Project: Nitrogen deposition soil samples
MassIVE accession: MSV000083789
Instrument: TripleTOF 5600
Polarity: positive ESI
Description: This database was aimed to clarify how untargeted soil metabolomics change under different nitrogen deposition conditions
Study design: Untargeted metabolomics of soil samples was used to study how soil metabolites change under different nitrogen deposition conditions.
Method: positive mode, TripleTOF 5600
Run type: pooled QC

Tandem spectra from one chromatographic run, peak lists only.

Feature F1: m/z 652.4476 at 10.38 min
607.3875/100
495.2622/88
551.3262/81
652.4474/53
439.2056/49
383.1410/26
617.5090/25
599.4867/19
617.4886/19
339.2888/15
353.2718/14
635.5312/11
634.6348/9
567.4902/8
634.6104/7
607.4828/6
551.3664/5
327.0803/5
245.1427/5
95.0883/5
634.5684/4

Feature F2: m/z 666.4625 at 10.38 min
648.6497/100
666.4587/49
607.3836/37
551.3256/23
495.2600/22
384.3308/21
631.4589/18
385.3317/15
411.3596/13
381.3908/11
384.4059/11
439.1979/10
382.3942/9
367.3787/9
383.1515/7
402.3736/6
366.3736/6
355.2986/6
100.1143/5
648.5871/5
383.3955/5
631.5530/5

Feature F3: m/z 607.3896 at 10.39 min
495.2621/100
607.3849/69
551.3273/54
439.2033/36
383.1396/23
327.0765/15
589.4866/4

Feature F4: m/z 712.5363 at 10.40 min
694.5278/100
712.5449/94
694.6088/86
532.4675/69
262.2558/48
676.5917/44
514.4586/36
681.6238/35
677.5516/28
496.4601/27
645.6229/26
252.2347/21
532.4878/20
667.6765/20
484.4533/19
468.4538/19
694.4943/17
424.3664/13
694.6301/13
649.6497/12
280.2605/11
564.4982/10

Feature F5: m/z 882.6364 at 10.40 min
882.6264/100
847.6580/26
412.3749/12
829.6198/10
797.5919/10
387.2647/9
847.6773/9
411.3358/7
411.3694/7
847.6063/7
369.2711/7
137.1348/6
472.4224/5
865.6778/3
655.5214/3
387.2856/2

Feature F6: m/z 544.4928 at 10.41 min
526.4781/100
544.4879/52
282.2766/42
264.2647/26
526.4500/21
508.4665/15
300.2920/15
527.4932/11
265.2522/8
508.4845/7
225.2202/5
252.2708/4
86.0591/4
60.0465/4
508.4328/4
81.0700/3

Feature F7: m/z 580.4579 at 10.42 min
580.4542/100
562.5482/34
281.0531/14
521.1198/9
223.0718/6
81.0680/5
111.0825/1

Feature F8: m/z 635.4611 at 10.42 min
635.4573/100
617.5201/11
617.4994/8
279.2362/4
189.1620/3
618.4354/3
617.5505/3
353.2649/2

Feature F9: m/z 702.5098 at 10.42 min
667.6118/100
386.3425/34
384.3271/23
685.6232/23
401.3533/20
403.3683/18
666.6014/11
385.3302/5
684.6131/4
105.0710/4
355.3005/3

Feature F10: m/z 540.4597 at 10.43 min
540.4675/100
522.4609/54
174.1182/13
149.0676/6
522.5028/6
138.0965/4
283.0467/4
57.0743/4
101.0610/4
504.4626/3

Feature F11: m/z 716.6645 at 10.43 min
667.6109/100
685.6243/51
386.3407/38
384.3238/28
536.4911/24
401.3546/21
554.5131/20
403.3718/14
639.5779/11
667.6481/8
698.6127/7
256.2590/7
554.5525/6
358.3175/6
554.4876/6
667.6614/6
685.6635/6
681.6094/6
698.6649/5
262.2542/5
681.5845/4
680.5980/4

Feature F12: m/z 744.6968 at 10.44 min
667.6118/100
386.3409/41
685.6179/28
403.3660/19
401.3528/15
384.3285/14

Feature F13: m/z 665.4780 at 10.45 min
647.6420/100
381.3840/26
383.3987/25
586.4352/24
474.3108/14
530.3744/10
364.3578/6
366.3741/6
100.1121/5
418.2483/4

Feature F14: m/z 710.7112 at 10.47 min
647.6429/100
665.6533/65
381.3828/16
383.3997/14
366.3742/5
364.3534/5

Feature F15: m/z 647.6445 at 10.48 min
647.6384/100
383.4034/34
381.3829/19
364.3624/12
100.1136/7
476.3181/6
588.4416/5
476.3393/5
366.3635/3
588.4742/3
381.4148/2
117.1363/2
284.2969/2
587.4348/2

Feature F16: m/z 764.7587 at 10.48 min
647.6387/100
665.6559/60
383.3992/15
707.6026/11
381.3874/10
366.3751/5
647.6879/5
669.6065/3
666.6493/3
100.1134/3

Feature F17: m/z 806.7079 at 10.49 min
122.0967/100
806.6965/28
667.5897/25
667.6131/25
685.6381/24
276.2735/23
401.3573/21
386.3286/19
738.5405/15
665.5878/14
647.6429/14
701.6151/11
753.6251/7
743.5659/7
738.6556/7
714.5599/7
709.5734/7
709.5283/7
685.5944/7
262.2469/6
106.0890/6
721.6169/5

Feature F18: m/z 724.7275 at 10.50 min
647.6431/100
665.6523/72
381.3814/16
383.3988/15
364.3533/5
366.3781/4
100.1135/3

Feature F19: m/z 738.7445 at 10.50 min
665.6564/100
647.6472/66
647.6154/39
736.5189/32
383.3948/23
736.5743/17
381.3714/11
703.5757/9
74.0993/8
383.4380/5
364.3637/4
738.7373/4

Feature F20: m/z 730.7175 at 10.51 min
667.6104/100
685.6209/35
386.3430/30
384.3262/23
401.3505/18
403.3670/17

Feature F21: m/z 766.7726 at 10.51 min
748.5309/100
665.6597/92
102.1283/88
748.5576/53
647.6382/47
667.6688/40
649.6678/35
649.6381/33
708.6124/30
749.5850/20
648.6410/18
748.4951/18
383.4015/11
577.5172/10
666.6499/7
587.4592/7
667.6951/4

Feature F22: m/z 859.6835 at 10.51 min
647.6451/100
665.6575/80
195.0377/26
859.6888/15
665.6130/6
366.3794/6
381.3863/5
383.4048/5
381.3750/4
152.9906/4
841.5612/3
116.9683/3
100.1128/3

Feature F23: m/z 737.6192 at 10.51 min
719.5456/100

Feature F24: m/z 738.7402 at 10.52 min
647.6409/100
665.6573/77
381.3839/14
383.4012/9
74.0980/8
721.5790/7
738.7386/6
366.3688/5
364.3638/4
647.6967/4

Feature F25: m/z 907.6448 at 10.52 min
872.6090/100
530.4871/41
758.5873/28
582.5480/26
548.4988/21
907.6519/21
890.6097/19
259.2457/18
710.5054/15
872.6528/14
276.2680/13
738.5533/12
710.5807/12
582.5350/10
707.6038/9
647.6226/9
647.6501/9
528.3737/8
647.6844/6
283.2501/6
582.5250/6
564.5213/5

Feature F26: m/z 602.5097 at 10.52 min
395.3691/100
584.4728/41
567.5200/32
276.2717/22
89.0605/19
585.4179/11
584.4877/11
567.4841/5
187.1466/3

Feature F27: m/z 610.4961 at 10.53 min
610.4990/100
355.0727/13
592.5318/7
267.0007/4
592.5652/4
281.0499/3
400.9735/3
147.0646/2
221.0864/2
356.0799/2
201.1561/2
592.5881/2
574.5577/2
564.4616/2
356.0674/1
575.5112/1
574.5331/1
263.2389/1
243.2163/1
400.9939/1
222.0809/1
592.6166/1

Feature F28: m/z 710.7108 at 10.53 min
647.6395/100
665.6518/66
383.3982/16
381.3802/16
366.3727/5
364.3564/4

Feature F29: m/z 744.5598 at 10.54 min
667.6077/100
685.6206/42
386.3392/31
401.3512/19
311.2589/17
547.4744/17
403.3624/12
384.3242/11
744.5511/5
547.4413/4

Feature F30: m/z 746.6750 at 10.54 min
665.5980/100
701.6134/50
384.3250/43
401.3536/33
683.6001/28
669.6155/24
386.3418/9
746.6816/7
687.6216/6
693.6163/6
355.2985/6
667.5972/5
403.3664/3
105.0709/3

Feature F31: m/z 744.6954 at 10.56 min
667.6099/100
723.5969/44
685.6174/39
386.3409/30
401.3515/22
384.3273/18
403.3684/17
547.4749/14
311.2552/11
744.7034/10
339.2897/7
283.2261/6
547.4481/5
565.4691/4

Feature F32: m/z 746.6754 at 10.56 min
665.5964/100
701.6163/56
384.3264/35
401.3523/30
683.6095/26
669.6184/9
355.2982/4
386.3448/4
693.6526/3

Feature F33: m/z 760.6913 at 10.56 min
665.5947/100
701.6204/54
384.3228/41
401.3560/38
683.6169/18
683.5906/9
760.7020/9

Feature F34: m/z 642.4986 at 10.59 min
563.4562/100
360.3242/55
318.2786/28
276.2294/27
80.0499/9
381.2901/6
521.4089/5
339.2451/4
342.3134/4
624.5419/4
359.3100/3

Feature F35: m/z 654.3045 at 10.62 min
654.3091/100
636.5869/43
163.0739/31
399.3572/18
107.0507/14
159.0816/12
325.1473/10
105.0727/9
145.0622/8
145.0762/6
137.1347/5
133.0547/5
133.0686/5
236.0802/5
469.1978/5
307.1425/4
121.0640/3
637.5674/3
95.0864/3
83.0848/2
283.2546/2
277.1336/2

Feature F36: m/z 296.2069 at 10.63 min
73.0287/100
89.0582/91
45.0357/58
251.1783/55
101.0932/45
133.0836/16
195.1316/10
145.1192/8
95.0842/7
41.0416/4
145.1278/4
87.0454/3

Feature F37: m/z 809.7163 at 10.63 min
411.3622/100
399.3635/70
384.3213/29
665.5861/21
401.3557/10
724.6248/5
355.2995/5
724.5963/4
367.3031/4

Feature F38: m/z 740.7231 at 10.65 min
645.6128/100
681.6453/90
645.6393/74
663.6331/39
381.3770/33
364.3604/26
722.5637/12
100.1145/11
722.5341/7
276.2685/6
687.5955/5
650.6175/5

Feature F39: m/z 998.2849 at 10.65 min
998.2901/100
371.0988/64
355.0700/56
429.0893/54
445.1196/38
341.0151/27
281.0506/21
503.1003/19
963.2575/14
740.5667/11
519.1303/10
663.5599/10
266.9999/9
963.2215/9
665.6038/8
381.3860/7
963.2919/6
223.0664/5
147.0636/4
645.6031/4
964.2510/4
947.2563/4

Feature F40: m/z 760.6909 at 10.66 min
665.5960/100
701.6155/55
384.3272/35
401.3531/32
683.6020/10
683.6273/8
760.6816/7
395.3638/6
701.6649/5

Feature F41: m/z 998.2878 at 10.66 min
998.2854/100
355.0679/77
371.1049/70
445.1267/48
429.0882/45
341.0150/31
281.0525/30
963.2629/22
981.8373/19
503.1115/18
384.3264/17
401.3651/12
267.0019/10
663.5742/9
519.1510/9
981.8775/7
415.0485/7
665.5710/7
963.2227/6
963.8795/5
399.3354/5
223.0594/4

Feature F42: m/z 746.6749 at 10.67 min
665.5963/100
701.6180/49
723.5972/41
384.3269/37
401.3508/32
683.6069/25
746.6687/9
669.6192/4
355.2988/3
693.6312/3

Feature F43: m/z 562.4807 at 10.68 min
545.2557/100
173.0824/27
527.4634/14
155.0707/12
373.1721/12
545.4393/11
544.4682/8
544.4856/8
111.0443/6
60.0817/4

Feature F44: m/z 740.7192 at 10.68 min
645.6190/100
681.6417/86
381.3858/28
663.6529/12
663.6050/11
645.6654/7
411.3493/7
262.2562/6
722.5520/6
100.1120/6
705.5314/4
682.6249/4

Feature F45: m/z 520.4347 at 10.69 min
177.0555/100
520.4423/40
149.0574/37
195.0624/26
233.1236/24
251.1250/10
46.0691/8
85.1061/6
95.0856/4
71.0885/3

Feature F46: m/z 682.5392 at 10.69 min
646.6323/100
664.6401/26
382.3868/24
381.3834/14
364.3575/5
361.2725/4
365.3635/4
100.1130/4

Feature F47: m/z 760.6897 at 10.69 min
665.5970/100
701.6165/52
384.3280/39
401.3548/31
683.6111/21
760.6921/16
646.6140/6
355.3003/5
382.3833/5
697.6512/4
395.3685/4
184.0744/3
702.6102/3

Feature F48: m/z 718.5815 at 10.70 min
665.5958/100
701.6171/42
384.3269/39
401.3538/35
683.6074/23
355.2981/5
556.5239/3
538.5184/3

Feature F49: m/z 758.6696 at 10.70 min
384.3259/100
184.0733/79
401.3522/41
665.6021/33
667.6053/24
386.3480/20
685.6064/12
355.3023/12
695.6665/12
412.3577/10
695.6122/9
695.6377/9
403.3752/9
74.0986/8
681.6299/8
713.6591/7
355.3224/7
758.6616/6
700.6423/6
429.3863/6
699.6424/5
696.6458/5

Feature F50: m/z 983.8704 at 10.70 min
665.5974/100
983.8788/98
401.3574/22
384.3283/20
965.8702/11
683.6027/11
965.9117/6
965.8286/6
947.8282/6
666.5928/5
665.5533/5
683.6345/4

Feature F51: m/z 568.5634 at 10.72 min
550.5256/100
533.4647/75
532.5018/46
121.0977/19
306.3114/18
533.5176/12
230.2463/11
97.1000/10
83.0886/9
123.1205/6
109.1003/5
44.0557/3

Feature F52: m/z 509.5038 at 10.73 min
230.2455/100
181.0832/20
269.1187/20

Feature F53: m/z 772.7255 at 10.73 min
738.5330/100
695.6486/96
738.5607/58
754.5967/56
429.3799/42
713.6606/36
386.3448/35
386.3248/23
738.5107/18
713.6257/18
626.5680/17
314.2776/15
412.3426/14
691.5357/13
695.6182/11
412.3756/10
403.3575/10
88.1165/8
384.3316/7
354.3236/5
667.5961/4
74.0984/4

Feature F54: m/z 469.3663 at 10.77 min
469.3610/100
203.0683/21
204.0790/11
205.0861/2
176.0846/2

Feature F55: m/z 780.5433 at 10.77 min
780.5416/100
681.6562/93
645.6456/56
413.3790/30
242.2549/30
663.6633/22
721.4946/17
381.3766/12
204.0916/9
413.4081/9
100.1141/8
240.2732/7
645.6089/5
637.4896/5

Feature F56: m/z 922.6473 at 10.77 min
922.6532/100
387.2764/55
549.4978/43
369.2646/42
313.2706/22
549.4702/22
579.5746/20
578.5591/15
311.2561/15
311.2735/13
725.5407/6
69.0378/5
597.5796/5

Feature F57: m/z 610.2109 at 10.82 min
355.0696/100
266.9991/31
281.0511/26
221.0840/25
400.9850/15
73.0480/10
147.0653/8
415.0356/7
326.9662/5
489.0539/4
371.0996/3

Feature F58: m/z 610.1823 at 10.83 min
355.0700/100
610.1816/58
266.9987/31
281.0509/28
221.0841/25
400.9832/16
73.0483/11
147.0658/8
415.0362/7
326.9640/6
371.0991/4
489.0563/3

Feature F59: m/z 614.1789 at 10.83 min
614.1772/100
357.0676/80
359.0641/51
356.0676/31
358.0729/30
267.0011/30
281.0555/23
355.0724/22
268.9973/21
283.0475/20
400.9770/18
73.0485/15
221.0838/14
419.0323/12
270.9919/12
223.0850/11
403.9908/11
402.9802/10
147.0645/10
149.0646/9
269.9985/7
225.0743/6

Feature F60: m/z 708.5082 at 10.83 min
663.4516/100
607.3904/60
708.5093/56
551.3276/52
495.2667/42
439.2029/12
383.1452/3

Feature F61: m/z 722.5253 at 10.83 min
722.5259/100
663.4514/80
607.3878/54
495.2675/49
551.3273/47
439.2032/15
60.0830/5
383.1435/3

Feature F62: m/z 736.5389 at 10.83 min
736.5416/100
74.0985/63
495.2672/46
663.4717/18
551.3281/13
607.3887/11
663.4390/9
551.3535/8
439.1914/7
439.2129/6
73.8748/4
607.3425/2
551.2989/2

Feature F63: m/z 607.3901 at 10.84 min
495.2617/100
551.3223/55
607.3909/44
439.2008/44
327.0728/20
383.1294/13
383.1500/11
